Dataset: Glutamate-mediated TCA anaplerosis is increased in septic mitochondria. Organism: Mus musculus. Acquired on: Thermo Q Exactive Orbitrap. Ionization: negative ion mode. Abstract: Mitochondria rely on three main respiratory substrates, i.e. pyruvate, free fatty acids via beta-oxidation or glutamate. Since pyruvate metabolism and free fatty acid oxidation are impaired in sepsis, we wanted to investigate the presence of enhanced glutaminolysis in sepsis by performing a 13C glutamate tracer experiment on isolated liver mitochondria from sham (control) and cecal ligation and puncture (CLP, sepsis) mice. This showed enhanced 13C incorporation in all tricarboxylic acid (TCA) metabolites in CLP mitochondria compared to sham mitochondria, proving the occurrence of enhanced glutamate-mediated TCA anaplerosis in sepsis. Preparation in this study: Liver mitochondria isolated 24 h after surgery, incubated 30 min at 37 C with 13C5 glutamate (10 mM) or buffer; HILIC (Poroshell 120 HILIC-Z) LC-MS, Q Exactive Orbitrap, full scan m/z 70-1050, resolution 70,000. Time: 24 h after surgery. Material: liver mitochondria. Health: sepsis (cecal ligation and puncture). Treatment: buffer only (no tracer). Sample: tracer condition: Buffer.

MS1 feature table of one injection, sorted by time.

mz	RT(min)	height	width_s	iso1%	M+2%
158.119	13.49	6.4e5	206	-	-
825.223	13.49	4.5e5	12	39	9
189.065	13.50	1.6e6	4	-	-
114.056	13.54	3.0e5	5	-	-
145.087	13.55	9.5e5	5	-	-
89.025	13.55	8.5e5	2	5	-
105.038	13.55	7.3e5	12	-	-
803.241	13.56	1.1e6	21	-	-
417.093	13.56	8.2e5	22	15	-
401.108	13.57	3.8e5	7	-	-
323.030	13.57	2.5e5	7	-	-
146.046	13.58	4.2e5	8	-	-
247.058	13.59	2.8e5	18	-	-
159.103	13.60	1.1e6	5	-	-
122.025	13.60	8.8e5	5	-	-
141.017	13.61	4.4e6	9	-	-
112.986	13.61	1.2e6	7	-	-
89.025	13.61	8.8e5	5	-	-
119.035	13.61	2.4e5	5	-	-
189.065	13.62	2.5e6	7	18	-
127.015	13.62	9.5e5	9	-	-
114.056	13.62	3.1e5	5	-	-
229.047	13.62	2.1e5	17	-	-
402.116	13.63	2.5e5	22	-	-
261.074	13.64	5.6e5	14	12	-
401.108	13.65	3.7e5	4	-	-
611.146	13.66	1.4e6	14	23	-
167.070	13.66	3.6e5	6	-	-
335.147	13.67	2.5e6	11	13	-
379.147	13.67	1.6e6	17	30	-
148.041	13.67	5.6e5	494	11	-
305.069	13.67	3.4e5	8	20	-
277.141	13.67	2.4e5	9	-	-
202.072	13.67	2.4e5	6	-	-
231.136	13.68	7.5e5	11	-	-
379.157	13.68	6.4e5	14	-	-
114.056	13.68	3.5e5	5	-	-
246.099	13.68	3.4e5	7	-	-
202.109	13.68	2.5e5	9	-	-
361.126	13.69	6.6e5	16	17	-
